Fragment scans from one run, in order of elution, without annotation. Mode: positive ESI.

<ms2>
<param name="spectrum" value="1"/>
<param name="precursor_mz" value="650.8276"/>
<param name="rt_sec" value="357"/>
<mzs>642.814 642.317 448.228 426.218 340.184 217.107 208.100 173.083 155.070 111.044</mzs>
<intensities>25 27 15 14 13 18 23 28 100 14</intensities>
</ms2>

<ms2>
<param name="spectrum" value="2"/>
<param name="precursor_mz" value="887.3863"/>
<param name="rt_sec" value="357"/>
<mzs>887.388 866.405</mzs>
<intensities>100 1</intensities>
</ms2>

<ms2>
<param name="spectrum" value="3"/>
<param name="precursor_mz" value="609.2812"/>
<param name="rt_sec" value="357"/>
<mzs>609.278 598.788 598.288 404.204 217.109 208.101 173.081 156.074 155.070 111.045</mzs>
<intensities>100 8 12 11 14 17 19 14 62 13</intensities>
</ms2>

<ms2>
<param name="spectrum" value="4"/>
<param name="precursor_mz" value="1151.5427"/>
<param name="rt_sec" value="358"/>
<mzs>1151.543 1148.599 1147.595 1130.570 887.387 433.206 261.133 217.110 173.080 155.071</mzs>
<intensities>100 2 3 3 3 2 2 4 2 4</intensities>
</ms2>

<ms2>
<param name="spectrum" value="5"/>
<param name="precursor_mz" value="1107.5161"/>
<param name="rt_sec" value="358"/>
<mzs>1107.517 1104.565 1103.566 1087.538 1086.536 433.207 262.140 217.107 173.080 155.069</mzs>
<intensities>100 2 2 2 2 2 1 2 2 2</intensities>
</ms2>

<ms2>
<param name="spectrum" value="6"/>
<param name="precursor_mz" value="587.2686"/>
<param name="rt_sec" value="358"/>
<mzs>587.266 584.263 576.276 382.187 217.108 208.102 173.081 156.074 155.071 111.046</mzs>
<intensities>100 12 23 13 33 11 33 14 69 14</intensities>
</ms2>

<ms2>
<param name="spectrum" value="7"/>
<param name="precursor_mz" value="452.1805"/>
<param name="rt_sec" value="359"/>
<mzs>452.181 430.167 361.117 291.076 273.065 251.081 163.029 155.071 145.017 111.045</mzs>
<intensities>48 23 30 25 43 71 18 100 20 12</intensities>
</ms2>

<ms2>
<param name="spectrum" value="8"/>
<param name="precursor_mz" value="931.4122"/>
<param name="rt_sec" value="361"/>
<mzs>931.413 929.404 911.436 910.433 452.179 434.212 433.205 155.072 131.052 111.069</mzs>
<intensities>100 1 1 2 2 1 1 1 1 1</intensities>
</ms2>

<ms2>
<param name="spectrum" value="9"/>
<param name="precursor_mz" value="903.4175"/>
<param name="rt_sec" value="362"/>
<mzs>903.416 634.301 460.689 417.215 312.161 218.111 217.111 187.098 174.093 155.077</mzs>
<intensities>100 1 1 1 1 1 1 1 1 1</intensities>
</ms2>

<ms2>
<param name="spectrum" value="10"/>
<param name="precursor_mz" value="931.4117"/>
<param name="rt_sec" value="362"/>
<mzs>931.411 889.380 888.381 887.386 613.099 452.166 433.206 271.109 217.101 155.070</mzs>
<intensities>100 2 3 3 3 2 3 4 3 5</intensities>
</ms2>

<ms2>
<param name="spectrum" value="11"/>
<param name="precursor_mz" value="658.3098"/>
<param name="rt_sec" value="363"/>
<mzs>433.205 389.179 261.130 218.114 217.107 199.096 173.082 156.081 155.072 111.045</mzs>
<intensities>39 27 30 14 85 13 61 17 100 38</intensities>
</ms2>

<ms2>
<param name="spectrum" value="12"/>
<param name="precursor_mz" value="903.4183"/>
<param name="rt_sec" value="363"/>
<mzs>903.419 815.360 489.165 460.188 389.182 271.124 217.102 173.074 155.075 133.083</mzs>
<intensities>100 1 1 1 1 1 1 1 1 1</intensities>
</ms2>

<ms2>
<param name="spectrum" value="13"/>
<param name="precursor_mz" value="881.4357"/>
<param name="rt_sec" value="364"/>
<mzs>865.402 433.205 417.212 217.108 215.127 187.097 173.081 155.071 143.071 111.045</mzs>
<intensities>36 80 49 62 53 49 54 100 51 32</intensities>
</ms2>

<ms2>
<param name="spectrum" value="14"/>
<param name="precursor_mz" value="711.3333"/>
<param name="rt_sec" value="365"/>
<mzs>711.329 261.134 217.108 199.097 187.099 173.081 155.071 143.069 115.078 111.044</mzs>
<intensities>100 15 20 9 23 21 58 8 9 17</intensities>
</ms2>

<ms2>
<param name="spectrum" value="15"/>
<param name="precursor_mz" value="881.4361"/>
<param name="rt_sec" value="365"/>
<mzs>605.267 433.204 417.207 387.204 261.137 217.109 215.126 173.080 155.071 143.072</mzs>
<intensities>32 94 37 38 42 57 62 60 100 45</intensities>
</ms2>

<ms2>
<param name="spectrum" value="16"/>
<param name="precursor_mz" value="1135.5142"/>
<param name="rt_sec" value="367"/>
<mzs>1135.516 649.310 621.322 576.245 434.206 433.205 403.194 217.109 187.098 155.070</mzs>
<intensities>100 1 1 1 1 1 1 1 1 1</intensities>
</ms2>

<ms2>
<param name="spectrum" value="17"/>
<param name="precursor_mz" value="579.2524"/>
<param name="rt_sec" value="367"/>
<mzs>579.253 576.743 576.245 273.064 251.081 217.108 187.097 173.083 155.071 111.045</mzs>
<intensities>100 15 10 8 10 7 8 7 25 11</intensities>
</ms2>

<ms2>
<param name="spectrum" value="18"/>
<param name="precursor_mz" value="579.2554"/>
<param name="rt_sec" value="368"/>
<mzs>579.255 576.747 576.244 361.120 273.066 251.082 187.098 173.082 155.072 111.045</mzs>
<intensities>100 13 12 9 8 8 10 9 31 10</intensities>
</ms2>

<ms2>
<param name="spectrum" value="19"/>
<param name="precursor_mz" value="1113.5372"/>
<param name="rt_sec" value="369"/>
<mzs>865.410 650.312 649.310 433.210 403.198 261.136 217.109 187.099 155.072 143.072</mzs>
<intensities>39 27 83 99 52 34 80 74 100 35</intensities>
</ms2>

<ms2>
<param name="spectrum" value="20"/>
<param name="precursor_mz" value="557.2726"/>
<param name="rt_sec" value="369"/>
<mzs>433.209 261.135 217.109 208.103 187.098 173.082 156.075 155.072 115.077 111.045</mzs>
<intensities>15 13 36 14 24 47 9 100 9 29</intensities>
</ms2>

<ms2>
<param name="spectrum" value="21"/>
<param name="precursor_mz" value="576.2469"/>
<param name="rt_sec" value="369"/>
<mzs>576.247 415.129 361.119 273.067 251.083 217.109 187.098 173.082 155.071 111.045</mzs>
<intensities>91 15 27 45 40 27 31 34 100 28</intensities>
</ms2>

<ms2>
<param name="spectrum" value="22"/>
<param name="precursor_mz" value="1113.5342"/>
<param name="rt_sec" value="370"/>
<mzs>649.307 619.297 433.207 403.197 261.134 217.108 187.098 173.082 155.072 143.071</mzs>
<intensities>75 28 100 54 32 71 89 34 90 41</intensities>
</ms2>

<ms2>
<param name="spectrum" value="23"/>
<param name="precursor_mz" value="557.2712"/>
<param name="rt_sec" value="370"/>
<mzs>433.209 389.183 261.134 217.108 208.103 187.097 173.082 155.071 115.075 111.044</mzs>
<intensities>14 16 13 41 14 25 51 100 12 48</intensities>
</ms2>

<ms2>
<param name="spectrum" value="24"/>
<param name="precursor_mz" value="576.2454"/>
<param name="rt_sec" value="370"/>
<mzs>576.243 361.120 291.073 273.066 251.081 217.109 187.098 173.081 155.071 111.045</mzs>
<intensities>67 43 20 44 43 28 45 35 100 58</intensities>
</ms2>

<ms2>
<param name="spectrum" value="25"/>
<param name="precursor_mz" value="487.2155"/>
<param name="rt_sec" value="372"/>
<mzs>487.214 388.747 268.117 257.095 254.106 186.120 165.165 164.925 163.028 101.062</mzs>
<intensities>100 8 11 8 8 8 7 10 11 8</intensities>
</ms2>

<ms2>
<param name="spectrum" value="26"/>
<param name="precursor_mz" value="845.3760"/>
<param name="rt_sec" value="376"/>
<mzs>845.376 469.205 217.108 155.070</mzs>
<intensities>100 1 1 1</intensities>
</ms2>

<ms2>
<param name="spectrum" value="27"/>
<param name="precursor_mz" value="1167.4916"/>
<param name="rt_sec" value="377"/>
<mzs>1167.491 1146.511 847.367 845.386 650.316 306.852 217.122 163.008 125.061 103.080</mzs>
<intensities>100 2 2 2 2 2 2 2 2 2</intensities>
</ms2>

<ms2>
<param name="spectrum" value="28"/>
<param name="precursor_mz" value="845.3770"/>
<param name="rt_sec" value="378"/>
<mzs>845.377 217.110 155.071</mzs>
<intensities>100 1 1</intensities>
</ms2>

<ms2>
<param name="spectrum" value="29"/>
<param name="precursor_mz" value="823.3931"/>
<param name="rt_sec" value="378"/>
<mzs>619.294 433.206 403.196 217.108 188.100 187.097 155.071 143.071 115.075 111.044</mzs>
<intensities>15 16 43 30 9 100 68 32 13 32</intensities>
</ms2>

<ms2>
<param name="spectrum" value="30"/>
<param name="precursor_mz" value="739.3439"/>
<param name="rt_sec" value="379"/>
<mzs>739.342 729.342 728.849 728.349 389.180 217.107 173.080 156.075 155.070 111.043</mzs>
<intensities>100 9 11 14 7 11 9 8 46 7</intensities>
</ms2>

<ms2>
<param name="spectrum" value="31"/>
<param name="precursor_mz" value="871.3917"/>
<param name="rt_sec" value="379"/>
<mzs>871.393 851.430 434.204 389.192 254.099 217.112 187.095 156.078 155.072 115.075</mzs>
<intensities>100 1 2 1 1 2 1 1 2 2</intensities>
</ms2>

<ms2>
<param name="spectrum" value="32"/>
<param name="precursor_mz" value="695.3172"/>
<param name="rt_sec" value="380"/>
<mzs>695.317 693.322 692.810 692.309 684.822 684.325 217.109 173.082 155.071 111.043</mzs>
<intensities>100 5 5 5 12 5 14 11 40 6</intensities>
</ms2>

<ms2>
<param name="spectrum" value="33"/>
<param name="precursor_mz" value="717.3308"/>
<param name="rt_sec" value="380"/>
<mzs>717.329 715.369 714.828 707.339 706.839 706.333 217.108 173.081 155.071 111.046</mzs>
<intensities>100 7 8 8 8 11 14 11 25 10</intensities>
</ms2>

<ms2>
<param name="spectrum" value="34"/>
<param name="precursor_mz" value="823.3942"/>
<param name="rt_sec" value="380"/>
<mzs>819.374 433.204 403.194 249.133 217.110 187.098 173.079 155.070 143.070 111.043</mzs>
<intensities>22 21 31 18 30 100 17 63 35 39</intensities>
</ms2>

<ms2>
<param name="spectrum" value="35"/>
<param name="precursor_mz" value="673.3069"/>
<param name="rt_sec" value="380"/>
<mzs>673.303 671.292 662.811 662.306 316.149 217.108 184.074 173.082 155.071 111.044</mzs>
<intensities>100 10 9 6 6 15 6 17 41 8</intensities>
</ms2>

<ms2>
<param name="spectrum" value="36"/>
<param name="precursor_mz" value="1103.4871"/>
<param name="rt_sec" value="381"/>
<mzs>1103.485 1101.508 1099.532 1083.507 1082.500 561.230 560.227 433.202 217.103 155.069</mzs>
<intensities>100 1 1 1 1 1 1 1 1 1</intensities>
</ms2>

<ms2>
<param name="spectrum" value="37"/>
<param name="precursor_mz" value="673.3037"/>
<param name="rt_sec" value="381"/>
<mzs>673.304 671.286 662.812 360.175 316.148 217.109 184.074 173.080 155.070 111.046</mzs>
<intensities>100 25 9 10 12 13 10 17 52 8</intensities>
</ms2>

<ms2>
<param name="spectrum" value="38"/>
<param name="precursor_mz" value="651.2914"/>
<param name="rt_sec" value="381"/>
<mzs>651.287 648.788 640.299 563.233 437.199 433.204 316.154 208.103 173.080 155.071</mzs>
<intensities>100 16 11 10 10 10 10 12 26 46</intensities>
</ms2>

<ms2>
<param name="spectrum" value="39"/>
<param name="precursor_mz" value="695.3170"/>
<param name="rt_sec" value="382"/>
<mzs>695.316 692.310 563.743 563.231 560.236 433.201 217.108 155.070 151.091 129.054</mzs>
<intensities>97 17 20 33 16 18 39 100 16 17</intensities>
</ms2>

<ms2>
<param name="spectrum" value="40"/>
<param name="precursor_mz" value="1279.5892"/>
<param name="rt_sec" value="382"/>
<mzs>1279.594 1222.430 1190.848 1105.504 1104.479 1103.481 900.413 560.223 463.082 339.982</mzs>
<intensities>100 6 6 7 11 17 6 6 6 6</intensities>
</ms2>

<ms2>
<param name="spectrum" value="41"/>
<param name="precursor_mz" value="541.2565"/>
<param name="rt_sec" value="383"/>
<mzs>433.205 389.180 316.151 261.134 217.107 208.102 173.081 156.075 155.071 111.044</mzs>
<intensities>8 7 9 9 32 26 37 8 100 16</intensities>
</ms2>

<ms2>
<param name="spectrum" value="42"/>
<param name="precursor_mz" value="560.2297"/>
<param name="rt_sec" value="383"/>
<mzs>560.229 538.216 361.118 291.074 273.065 251.081 217.109 173.081 155.071 111.045</mzs>
<intensities>68 17 30 16 31 53 12 16 100 16</intensities>
</ms2>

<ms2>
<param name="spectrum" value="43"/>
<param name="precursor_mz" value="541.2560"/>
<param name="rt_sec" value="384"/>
<mzs>433.203 389.179 316.149 261.134 217.107 208.102 173.081 156.074 155.071 111.044</mzs>
<intensities>7 9 14 12 36 30 48 11 100 25</intensities>
</ms2>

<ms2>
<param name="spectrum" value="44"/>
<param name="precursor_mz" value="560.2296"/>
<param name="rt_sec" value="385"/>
<mzs>560.228 538.216 361.116 291.073 273.064 251.081 173.082 156.074 155.070 111.044</mzs>
<intensities>56 26 38 24 23 49 21 16 100 20</intensities>
</ms2>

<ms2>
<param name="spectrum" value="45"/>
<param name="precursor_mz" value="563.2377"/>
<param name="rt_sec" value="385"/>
<mzs>563.236 561.236 560.730 560.224 362.121 361.117 251.080 173.081 155.070 111.045</mzs>
<intensities>39 16 51 33 15 31 42 16 100 16</intensities>
</ms2>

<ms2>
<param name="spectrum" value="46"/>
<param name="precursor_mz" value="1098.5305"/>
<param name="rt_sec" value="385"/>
<mzs>1098.522 1082.500 1081.505 1037.474 649.303 433.207 389.178 217.108 173.082 155.071</mzs>
<intensities>53 59 100 35 42 51 26 82 45 91</intensities>
</ms2>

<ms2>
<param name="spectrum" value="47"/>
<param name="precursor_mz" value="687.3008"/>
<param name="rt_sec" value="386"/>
<mzs>687.301 685.296 684.797 684.293 217.107 187.096 173.081 156.076 155.071 111.045</mzs>
<intensities>100 5 5 6 7 5 5 3 18 7</intensities>
</ms2>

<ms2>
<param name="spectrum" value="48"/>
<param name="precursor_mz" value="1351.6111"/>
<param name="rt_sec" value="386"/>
<mzs>1351.613 684.790 684.293 650.307 649.298 433.206 261.134 217.108 155.072 143.070</mzs>
<intensities>100 1 1 2 1 2 1 2 3 1</intensities>
</ms2>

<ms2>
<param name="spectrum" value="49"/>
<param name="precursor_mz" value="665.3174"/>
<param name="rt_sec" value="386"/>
<mzs>433.206 389.182 261.133 217.107 208.102 187.097 173.082 156.074 155.071 111.044</mzs>
<intensities>27 15 15 39 14 30 44 12 100 23</intensities>
</ms2>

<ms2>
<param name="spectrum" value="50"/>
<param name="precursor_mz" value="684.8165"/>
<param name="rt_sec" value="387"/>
<mzs>433.209 415.128 361.116 251.081 217.108 187.097 173.082 156.073 155.071 111.044</mzs>
<intensities>14 12 19 18 41 42 30 16 100 18</intensities>
</ms2>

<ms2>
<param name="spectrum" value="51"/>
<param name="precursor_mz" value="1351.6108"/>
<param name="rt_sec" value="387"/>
<mzs>1351.611 1082.505 666.304 651.313 434.214 346.157 239.086 155.072 143.076 111.044</mzs>
<intensities>100 2 2 2 2 2 3 3 6 2</intensities>
</ms2>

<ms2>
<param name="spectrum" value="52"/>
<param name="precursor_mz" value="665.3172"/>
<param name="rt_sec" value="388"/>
<mzs>433.206 403.201 261.138 218.109 217.107 187.097 173.082 156.072 155.071 111.043</mzs>
<intensities>20 14 28 14 52 29 38 17 100 37</intensities>
</ms2>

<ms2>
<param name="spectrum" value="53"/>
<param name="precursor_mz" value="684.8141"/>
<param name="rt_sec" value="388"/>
<mzs>429.197 422.189 273.066 271.115 261.134 239.092 217.105 187.100 155.070 111.045</mzs>
<intensities>24 24 28 27 25 31 40 52 100 35</intensities>
</ms2>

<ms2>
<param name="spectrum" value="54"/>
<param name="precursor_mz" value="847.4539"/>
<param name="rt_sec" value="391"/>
<mzs>847.451 845.460 845.375 669.317 433.205 398.210 282.993 268.976 217.108 155.071</mzs>
<intensities>100 8 8 6 5 5 5 9 5 5</intensities>
</ms2>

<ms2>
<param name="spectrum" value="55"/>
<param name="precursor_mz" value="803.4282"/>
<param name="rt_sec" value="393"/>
<mzs>803.426 801.368 433.241 397.207 285.009 217.109 172.096 155.073 147.101 133.090</mzs>
<intensities>100 4 4 5 4 5 6 4 6 9</intensities>
</ms2>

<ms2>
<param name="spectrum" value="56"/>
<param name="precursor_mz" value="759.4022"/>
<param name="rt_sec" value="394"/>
<mzs>759.403 703.281 644.009 407.223 343.083 251.081 184.074 173.111 103.076 89.060</mzs>
<intensities>100 7 14 8 7 9 14 6 7 16</intensities>
</ms2>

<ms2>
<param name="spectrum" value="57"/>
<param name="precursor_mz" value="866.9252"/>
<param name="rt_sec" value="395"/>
<mzs>858.911 858.418 664.322 433.209 316.152 261.136 217.106 173.081 155.070 111.045</mzs>
<intensities>47 56 26 26 25 40 63 49 100 49</intensities>
</ms2>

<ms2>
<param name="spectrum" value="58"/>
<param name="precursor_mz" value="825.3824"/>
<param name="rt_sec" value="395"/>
<mzs>825.378 814.889 814.385 336.152 261.135 217.108 173.082 156.073 155.071 111.044</mzs>
<intensities>100 8 11 8 10 14 12 8 54 11</intensities>
</ms2>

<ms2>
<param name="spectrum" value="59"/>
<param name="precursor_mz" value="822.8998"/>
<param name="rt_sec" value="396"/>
<mzs>815.384 814.889 814.385 389.181 316.148 217.106 173.082 156.076 155.071 111.045</mzs>
<intensities>15 25 32 15 17 24 31 14 100 21</intensities>
</ms2>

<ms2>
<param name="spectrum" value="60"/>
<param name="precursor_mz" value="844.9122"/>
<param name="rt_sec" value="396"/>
<mzs>836.910 836.406 620.804 444.201 433.204 261.134 199.094 173.082 155.070 111.044</mzs>
<intensities>23 30 18 18 19 21 20 21 100 38</intensities>
</ms2>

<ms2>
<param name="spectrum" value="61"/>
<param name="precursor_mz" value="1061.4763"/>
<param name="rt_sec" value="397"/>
<mzs>1061.475 825.381 803.358 403.200 254.100 217.106 188.102 187.097 143.073 115.073</mzs>
<intensities>100 1 1 1 2 2 2 1 2 1</intensities>
</ms2>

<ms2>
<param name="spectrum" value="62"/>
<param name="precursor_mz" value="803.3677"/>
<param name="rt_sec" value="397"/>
<mzs>803.369 792.876 792.373 424.200 360.178 261.135 217.107 173.080 155.070 111.045</mzs>
<intensities>100 9 12 8 6 11 15 9 49 7</intensities>
</ms2>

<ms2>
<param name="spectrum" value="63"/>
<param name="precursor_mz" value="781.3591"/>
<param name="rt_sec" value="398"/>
<mzs>781.352 771.365 770.364 554.763 444.200 316.151 217.109 173.080 155.071 103.077</mzs>
<intensities>100 5 7 7 6 6 13 14 47 8</intensities>
</ms2>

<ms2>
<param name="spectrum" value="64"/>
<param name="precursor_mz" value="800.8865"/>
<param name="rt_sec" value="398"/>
<mzs>792.891 759.838 693.325 684.816 532.244 261.135 217.111 175.075 173.080 155.071</mzs>
<intensities>32 26 19 20 20 28 48 21 26 100</intensities>
</ms2>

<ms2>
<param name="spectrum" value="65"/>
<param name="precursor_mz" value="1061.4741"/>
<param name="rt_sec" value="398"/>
<mzs>1061.476 1021.492 433.211 389.181 345.156 239.093 217.107 187.097 155.072 111.043</mzs>
<intensities>100 2 3 6 2 3 2 5 5 5</intensities>
</ms2>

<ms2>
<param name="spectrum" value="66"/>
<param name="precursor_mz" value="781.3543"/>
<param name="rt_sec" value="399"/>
<mzs>781.353 778.835 778.338 554.261 444.193 433.203 173.085 155.070 147.101 111.044</mzs>
<intensities>100 17 13 11 11 16 13 48 13 12</intensities>
</ms2>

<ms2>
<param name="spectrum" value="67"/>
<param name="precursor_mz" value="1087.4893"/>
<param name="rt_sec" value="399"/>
<mzs>1087.489 1066.500 937.855 671.797 424.201 267.883 254.098 239.091 217.104 172.099</mzs>
<intensities>100 2 2 2 1 2 1 2 2 2</intensities>
</ms2>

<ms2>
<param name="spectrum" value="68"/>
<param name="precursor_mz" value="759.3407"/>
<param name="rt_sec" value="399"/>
<mzs>759.341 757.469 748.843 433.203 217.108 184.073 173.080 156.072 155.071 103.077</mzs>
<intensities>100 54 18 24 17 38 22 14 61 15</intensities>
</ms2>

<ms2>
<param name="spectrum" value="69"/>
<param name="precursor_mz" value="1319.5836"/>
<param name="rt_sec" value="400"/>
<mzs>1319.585 1315.640 1299.608 1298.617 669.287 668.773 668.282 217.107 173.086 155.071</mzs>
<intensities>100 1 1 1 2 1 1 1 1 1</intensities>
</ms2>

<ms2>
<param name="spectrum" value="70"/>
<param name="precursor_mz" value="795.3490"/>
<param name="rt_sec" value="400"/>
<mzs>795.351 793.349 792.340 671.784 671.294 217.108 173.082 156.076 155.070 111.045</mzs>
<intensities>100 3 7 3 3 9 4 4 12 4</intensities>
</ms2>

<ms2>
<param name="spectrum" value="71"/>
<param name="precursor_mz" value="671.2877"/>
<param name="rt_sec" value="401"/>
<mzs>671.288 669.286 668.781 668.280 361.115 251.080 217.107 173.082 155.070 111.043</mzs>
<intensities>100 10 20 19 7 8 5 6 30 6</intensities>
</ms2>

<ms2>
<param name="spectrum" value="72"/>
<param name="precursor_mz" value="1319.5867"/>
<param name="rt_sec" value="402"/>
<mzs>1319.586 1316.655 1299.606 1298.607 1297.608 668.778 668.278 217.105 173.080 155.070</mzs>
<intensities>100 1 1 1 1 1 2 2 1 1</intensities>
</ms2>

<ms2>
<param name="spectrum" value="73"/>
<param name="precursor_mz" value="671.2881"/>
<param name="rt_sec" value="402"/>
<mzs>671.287 669.416 669.278 668.780 668.278 361.118 291.074 173.081 155.071 111.044</mzs>
<intensities>100 22 10 20 22 8 9 8 32 14</intensities>
</ms2>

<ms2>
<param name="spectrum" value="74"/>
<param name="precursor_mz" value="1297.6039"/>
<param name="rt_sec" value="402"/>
<mzs>1297.602 865.401 650.311 649.306 605.279 433.205 389.182 217.108 173.081 155.071</mzs>
<intensities>81 18 14 19 17 54 18 68 28 100</intensities>
</ms2>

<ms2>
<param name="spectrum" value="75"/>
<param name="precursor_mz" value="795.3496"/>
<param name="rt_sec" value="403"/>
<mzs>795.352 671.285 311.026 285.009 268.979 267.000 155.071 147.103 147.046 103.078</mzs>
<intensities>100 17 27 31 11 18 14 13 16 33</intensities>
</ms2>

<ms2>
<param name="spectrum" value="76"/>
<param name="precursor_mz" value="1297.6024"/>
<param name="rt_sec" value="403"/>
<mzs>1297.600 821.380 649.304 433.206 390.187 389.181 218.111 217.108 173.082 155.070</mzs>
<intensities>84 25 34 72 26 49 36 64 57 100</intensities>
</ms2>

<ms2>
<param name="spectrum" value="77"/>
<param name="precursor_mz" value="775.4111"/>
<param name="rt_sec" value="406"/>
<mzs>539.297 311.029 301.153 287.011 286.008 285.010 233.119 147.049 133.087 103.077</mzs>
<intensities>23 30 25 26 36 100 23 43 25 81</intensities>
</ms2>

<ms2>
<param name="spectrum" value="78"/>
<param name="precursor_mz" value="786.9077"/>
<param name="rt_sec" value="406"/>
<mzs>786.904 757.296 495.277 363.202 285.010 284.085 147.101 117.091 103.075 86.096</mzs>
<intensities>100 8 11 8 14 8 9 9 17 8</intensities>
</ms2>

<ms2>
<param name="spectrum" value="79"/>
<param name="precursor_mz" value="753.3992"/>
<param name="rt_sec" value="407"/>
<mzs>583.326 495.273 311.023 287.006 286.013 285.010 266.998 184.076 147.101 103.077</mzs>
<intensities>27 24 55 27 27 100 50 28 44 78</intensities>
</ms2>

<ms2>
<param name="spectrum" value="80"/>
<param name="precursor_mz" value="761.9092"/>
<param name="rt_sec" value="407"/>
<mzs>759.336 325.041 311.026 286.011 285.008 266.998 191.124 184.079 147.102 103.076</mzs>
<intensities>29 38 39 36 100 38 27 29 73 60</intensities>
</ms2>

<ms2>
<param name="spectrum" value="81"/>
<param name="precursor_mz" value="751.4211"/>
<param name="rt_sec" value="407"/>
<mzs>363.200 325.041 314.041 311.025 285.011 266.999 189.097 147.102 133.086 103.076</mzs>
<intensities>20 24 23 56 100 39 19 53 19 87</intensities>
</ms2>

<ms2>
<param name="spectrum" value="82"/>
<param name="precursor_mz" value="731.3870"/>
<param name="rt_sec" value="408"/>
<mzs>451.248 363.198 311.025 303.022 286.010 285.009 269.983 266.999 147.101 103.076</mzs>
<intensities>15 22 35 22 24 100 16 54 27 100</intensities>
</ms2>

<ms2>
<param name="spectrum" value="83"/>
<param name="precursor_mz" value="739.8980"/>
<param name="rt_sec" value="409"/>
<mzs>738.043 451.246 313.033 311.025 287.005 286.010 285.010 266.997 254.093 103.076</mzs>
<intensities>35 38 35 47 51 49 100 33 34 86</intensities>
</ms2>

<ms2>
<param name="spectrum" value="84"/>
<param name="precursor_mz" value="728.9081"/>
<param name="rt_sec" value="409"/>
<mzs>313.038 311.024 303.021 286.010 285.009 267.001 184.076 148.108 147.103 103.075</mzs>
<intensities>21 47 15 30 100 43 18 15 25 65</intensities>
</ms2>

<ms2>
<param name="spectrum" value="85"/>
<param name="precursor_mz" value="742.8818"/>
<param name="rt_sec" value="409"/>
<mzs>742.878 740.373 601.523 539.307 285.011 275.150 267.999 266.998 163.026 103.074</mzs>
<intensities>100 8 7 8 21 7 6 13 9 16</intensities>
</ms2>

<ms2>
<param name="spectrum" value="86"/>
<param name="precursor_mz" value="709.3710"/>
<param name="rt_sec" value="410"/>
<mzs>363.201 311.022 287.007 285.009 275.151 266.999 184.073 147.103 145.069 103.075</mzs>
<intensities>20 42 30 100 19 40 26 27 18 77</intensities>
</ms2>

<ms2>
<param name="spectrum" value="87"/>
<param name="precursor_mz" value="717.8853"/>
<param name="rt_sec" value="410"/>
<mzs>575.503 451.251 363.192 319.173 311.024 285.009 268.979 266.997 147.103 103.077</mzs>
<intensities>26 37 25 30 37 83 32 27 61 100</intensities>
</ms2>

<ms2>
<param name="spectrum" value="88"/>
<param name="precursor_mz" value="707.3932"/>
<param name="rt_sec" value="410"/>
<mzs>493.265 363.198 319.172 311.026 286.010 285.010 267.001 185.077 184.073 103.076</mzs>
<intensities>17 17 17 35 24 74 27 20 100 67</intensities>
</ms2>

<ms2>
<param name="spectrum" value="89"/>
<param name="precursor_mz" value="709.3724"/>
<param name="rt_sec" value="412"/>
<mzs>493.264 363.194 313.043 311.021 287.009 285.009 266.999 184.073 147.100 103.077</mzs>
<intensities>26 27 34 46 31 100 49 29 24 64</intensities>
</ms2>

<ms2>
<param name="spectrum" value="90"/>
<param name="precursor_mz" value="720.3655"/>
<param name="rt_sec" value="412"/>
<mzs>720.364 495.269 493.264 407.221 361.274 311.023 285.010 191.078 184.068 103.076</mzs>
<intensities>100 6 13 6 8 13 6 7 6 25</intensities>
</ms2>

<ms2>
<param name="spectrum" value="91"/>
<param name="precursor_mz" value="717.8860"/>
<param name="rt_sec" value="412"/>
<mzs>287.007 286.010 285.010 268.978 267.003 177.112 155.073 147.046 124.085 103.077</mzs>
<intensities>33 35 40 67 32 26 31 26 48 100</intensities>
</ms2>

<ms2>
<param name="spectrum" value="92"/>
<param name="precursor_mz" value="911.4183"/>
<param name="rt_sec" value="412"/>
<mzs>911.413 901.422 900.430 444.206 261.132 217.106 174.085 173.084 155.070 103.074</mzs>
<intensities>100 30 22 18 27 33 20 32 92 19</intensities>
</ms2>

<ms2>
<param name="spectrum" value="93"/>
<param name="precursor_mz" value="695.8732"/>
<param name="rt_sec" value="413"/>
<mzs>451.257 311.027 285.010 267.002 155.072 151.088 147.101 147.049 104.078 103.077</mzs>
<intensities>31 38 75 36 24 23 35 26 22 100</intensities>
</ms2>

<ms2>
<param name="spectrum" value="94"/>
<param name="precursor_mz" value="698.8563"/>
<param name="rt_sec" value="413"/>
<mzs>698.853 696.321 679.025 285.008 268.987 267.995 217.107 184.074 147.102 103.078</mzs>
<intensities>100 7 7 11 11 7 6 19 8 11</intensities>
</ms2>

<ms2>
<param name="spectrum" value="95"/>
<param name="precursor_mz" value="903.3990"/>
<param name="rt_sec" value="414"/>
<mzs>903.404 901.396 900.948 649.298 477.226 328.835 217.105 187.096 173.083 155.069</mzs>
<intensities>100 12 9 9 9 9 9 8 10 14</intensities>
</ms2>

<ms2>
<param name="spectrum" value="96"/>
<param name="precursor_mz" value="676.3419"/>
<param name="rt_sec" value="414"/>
<mzs>676.337 319.175 287.013 286.010 285.013 268.995 267.998 266.996 184.072 103.077</mzs>
<intensities>100 6 6 8 22 11 6 8 21 17</intensities>
</ms2>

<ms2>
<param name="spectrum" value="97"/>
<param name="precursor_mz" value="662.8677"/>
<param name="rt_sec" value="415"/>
<mzs>407.234 357.015 319.170 311.025 286.010 285.010 266.999 147.105 147.049 103.075</mzs>
<intensities>29 20 22 31 33 100 33 21 21 68</intensities>
</ms2>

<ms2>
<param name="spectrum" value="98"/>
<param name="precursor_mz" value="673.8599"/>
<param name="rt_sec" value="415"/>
<mzs>671.288 389.210 363.198 311.028 285.010 268.979 267.000 184.075 147.099 103.076</mzs>
<intensities>97 45 40 39 100 46 72 69 38 86</intensities>
</ms2>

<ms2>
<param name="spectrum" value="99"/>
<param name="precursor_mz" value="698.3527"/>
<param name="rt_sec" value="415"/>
<mzs>698.351 663.782 407.230 326.972 266.996 184.070 172.099 147.104 103.075 77.006</mzs>
<intensities>100 11 16 11 11 21 11 14 16 11</intensities>
</ms2>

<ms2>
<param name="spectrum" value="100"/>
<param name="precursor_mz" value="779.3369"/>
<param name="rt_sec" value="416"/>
<mzs>779.336 777.337 776.828 776.330 768.851 444.195 217.108 173.080 155.070 111.044</mzs>
<intensities>100 9 12 13 5 5 5 5 40 8</intensities>
</ms2>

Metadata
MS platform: maXis
Run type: blank
Method: C18 reversed phase, positive mode, LC-MS/MS, maXis Impact
Data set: Swab background analysis of catchall buccal swabs
Tags: Swab background
